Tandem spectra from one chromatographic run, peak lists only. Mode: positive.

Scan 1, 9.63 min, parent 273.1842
255.174:23.6
273.184:100.0

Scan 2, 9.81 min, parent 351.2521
123.116:17.9
167.143:15.0
181.122:12.7
185.116:13.2
195.174:19.5
201.127:11.1
201.163:26.8
213.127:19.0
229.158:12.8
241.195:22.8
261.184:20.8
273.221:27.5
283.205:89.8
301.215:71.5
315.231:32.7
319.226:28.7
333.242:100.0
351.254:64.7

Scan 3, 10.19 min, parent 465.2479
62.070:39.9
69.024:35.0
69.028:42.1
83.101:46.9
84.874:40.8
89.043:37.8
89.059:40.5
95.085:66.0
109.101:100.0
132.930:36.2
167.836:38.9
184.014:35.9
275.194:36.1
306.336:43.3
306.998:40.9
327.855:38.8
385.282:95.5
413.851:39.5

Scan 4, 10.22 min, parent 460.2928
53.953:58.8
59.071:50.1
60.928:54.2
76.069:48.1
94.900:51.1
95.085:69.4
109.100:94.3
123.080:87.9
135.055:78.4
149.132:100.0
191.917:53.4
203.204:58.4
206.011:57.1
331.035:60.2
382.241:59.2
451.314:90.9
455.997:63.2

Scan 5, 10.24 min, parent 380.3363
109.101:7.1
268.082:14.4
362.212:8.9
380.332:100.0

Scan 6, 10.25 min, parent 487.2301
142.938:1.2
367.281:3.6
368.284:0.8
407.272:0.7
487.230:100.0

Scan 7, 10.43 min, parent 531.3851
411.307:0.8
531.385:100.0

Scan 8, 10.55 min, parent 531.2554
411.306:3.2
412.310:0.8
451.299:0.9
531.255:100.0

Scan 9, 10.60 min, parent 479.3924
478.336:7.0
478.441:37.5
479.341:100.0
479.440:13.2

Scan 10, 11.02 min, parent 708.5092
587.406:100.0

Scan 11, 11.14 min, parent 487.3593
486.383:18.2
487.359:100.0

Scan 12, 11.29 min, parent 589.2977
469.349:3.5
470.353:1.1
507.361:0.5
509.337:1.0
589.297:100.0

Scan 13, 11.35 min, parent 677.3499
189.111:0.5
195.099:1.3
211.093:1.7
227.126:0.8
421.217:3.9
422.220:0.7
467.370:0.6
489.354:3.3
490.353:1.2
505.348:2.7
506.347:0.5
557.400:4.0
558.401:0.8
677.351:100.0

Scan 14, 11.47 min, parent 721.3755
57.903:44.4
66.954:45.4
75.052:63.6
107.085:48.3
135.116:67.3
234.758:48.0
286.868:47.5
340.082:44.6
341.263:61.3
366.320:47.3
397.272:73.9
475.120:47.1
533.373:82.2
598.054:53.3
600.880:49.1
601.421:100.0
637.385:45.9
699.565:48.8

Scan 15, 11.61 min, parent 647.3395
527.390:3.4
528.393:1.0
647.339:100.0

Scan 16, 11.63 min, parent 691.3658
571.417:2.4
572.421:0.9
691.366:100.0

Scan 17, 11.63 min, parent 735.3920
185.026:0.6
615.440:2.7
616.445:2.5
617.439:0.7
656.435:0.6
735.391:100.0

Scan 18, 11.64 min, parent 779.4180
659.468:1.8
660.463:0.8
779.417:100.0

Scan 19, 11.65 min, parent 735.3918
615.442:2.5
616.446:1.3
735.391:100.0

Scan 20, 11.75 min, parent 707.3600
58.087:1.2
93.990:1.2
127.123:1.7
129.937:1.2
178.223:1.5
211.095:2.4
299.965:1.2
319.378:1.2
341.259:1.1
353.227:1.2
421.218:1.4
422.222:2.6
485.122:1.3
517.381:2.3
518.388:3.1
587.409:4.0
692.689:1.4
707.354:100.0

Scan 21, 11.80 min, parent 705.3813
74.922:0.7
113.838:0.7
115.111:0.7
119.857:0.7
120.140:0.7
123.118:0.7
208.252:0.8
226.124:0.6
242.066:0.6
319.201:0.7
425.353:0.6
456.062:0.7
585.435:3.1
640.233:0.9
674.289:0.7
705.381:100.0

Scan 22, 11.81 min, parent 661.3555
85.045:0.9
85.976:0.9
195.098:1.1
196.013:1.1
253.237:1.0
263.289:1.0
355.817:1.1
355.918:1.0
405.223:3.2
443.650:1.0
455.414:1.0
467.369:1.8
489.356:4.4
541.408:1.8
549.176:1.3
634.102:1.0
647.288:1.1
661.356:100.0

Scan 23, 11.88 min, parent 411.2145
54.923:0.6
108.094:0.7
109.100:0.9
142.938:18.5
149.994:0.8
160.949:1.4
190.993:0.7
266.796:0.7
300.806:0.7
304.685:0.7
362.775:0.7
394.266:1.5
411.214:100.0

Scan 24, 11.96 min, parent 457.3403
120.966:68.3
138.976:2.2
161.992:1.1
171.014:1.7
233.091:100.0
251.102:12.0
274.117:2.3
345.216:62.8
346.218:1.4
363.226:5.0
386.245:1.4
399.193:3.4

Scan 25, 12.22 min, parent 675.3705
56.986:0.7
57.071:0.7
72.099:0.8
73.071:0.7
75.901:0.7
80.956:0.7
135.021:0.7
178.165:0.7
202.879:0.7
259.958:0.8
407.812:0.7
435.284:0.8
532.141:0.9
555.423:3.3
603.085:0.8
675.370:100.0

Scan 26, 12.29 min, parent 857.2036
54.041:2.0
55.078:2.0
84.901:2.7
103.977:2.1
119.027:2.1
187.826:2.2
228.104:2.4
270.943:2.2
353.368:2.5
368.295:2.4
370.784:2.2
400.237:2.3
524.087:2.2
587.345:2.5
690.855:2.7
784.498:2.7
857.202:100.0

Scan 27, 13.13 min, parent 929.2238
62.029:5.8
66.045:5.4
80.002:6.1
82.921:5.6
155.962:6.4
243.089:9.6
304.989:6.8
349.652:6.4
438.045:5.9
585.341:10.9
724.607:7.1
929.220:100.0

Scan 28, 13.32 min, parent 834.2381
91.057:26.7
149.045:21.0
167.055:61.0
225.042:31.9
239.094:78.9
240.096:28.9
241.091:23.9
285.008:23.2
299.060:100.0
300.060:41.3
301.058:51.9
303.021:14.8
355.069:88.0
356.069:46.9
357.066:57.4
359.027:38.9
360.026:17.5
361.026:29.7

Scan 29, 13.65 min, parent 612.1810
91.057:44.4
149.044:10.5
167.055:29.0
239.095:54.6
240.095:16.6
241.092:23.4
285.009:18.8
287.010:13.8
299.061:37.8
300.062:17.8
301.059:31.7
303.020:12.5
355.069:58.5
356.070:36.1
357.067:100.0
373.079:12.1
375.078:19.2
420.992:20.8

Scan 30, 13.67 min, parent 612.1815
91.057:43.2
167.055:30.7
239.094:55.9
240.095:17.9
241.091:25.7
285.008:19.4
287.009:15.4
299.061:37.7
300.061:17.1
301.058:35.3
303.019:13.2
305.018:10.4
355.069:60.6
356.069:36.0
357.067:100.0
373.078:11.3
375.077:18.9
420.992:21.7

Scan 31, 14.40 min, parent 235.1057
111.053:17.2
113.964:1.3
131.974:2.0
147.117:1.1
151.039:51.1
159.117:1.1
175.076:1.1
175.148:1.4
179.106:1.0
189.164:1.6
193.122:1.2
207.101:0.9
211.927:1.2
217.085:1.8
217.123:1.5
217.158:2.8
226.894:1.3
235.106:100.0

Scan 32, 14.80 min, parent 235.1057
111.053:16.3
149.096:0.7
151.039:47.3
159.116:0.8
165.092:0.8
175.074:1.2
175.112:1.4
175.149:1.7
179.107:1.0
189.128:0.9
189.165:1.3
193.123:0.9
199.149:0.9
211.928:1.2
217.086:1.3
217.123:1.5
217.159:1.9
235.106:100.0

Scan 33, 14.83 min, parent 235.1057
109.101:0.6
111.053:16.9
133.101:0.9
137.096:0.6
147.117:1.0
151.039:49.8
161.132:0.8
175.111:1.6
175.148:1.0
177.091:0.9
189.090:0.6
189.163:1.1
193.123:1.0
207.053:1.1
211.927:1.2
217.122:1.2
217.158:3.3
235.106:100.0

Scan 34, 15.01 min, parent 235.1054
111.053:16.7
147.117:0.7
151.038:47.3
159.117:0.9
161.096:0.8
175.075:0.7
175.111:1.1
175.148:1.0
177.127:0.9
179.107:0.8
189.091:0.8
189.127:0.6
189.163:1.3
199.149:0.9
217.085:0.8
217.121:1.3
217.158:2.0
235.106:100.0

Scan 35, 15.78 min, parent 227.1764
83.085:1.3
100.112:62.8
117.138:2.3
167.069:0.7
199.075:0.9
199.111:0.6
209.059:0.8
209.164:43.8
227.175:100.0

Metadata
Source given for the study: environmental samples
Instrument: LTQ Orbitrap Elite
Material: sea spray aerosol on filter
Project: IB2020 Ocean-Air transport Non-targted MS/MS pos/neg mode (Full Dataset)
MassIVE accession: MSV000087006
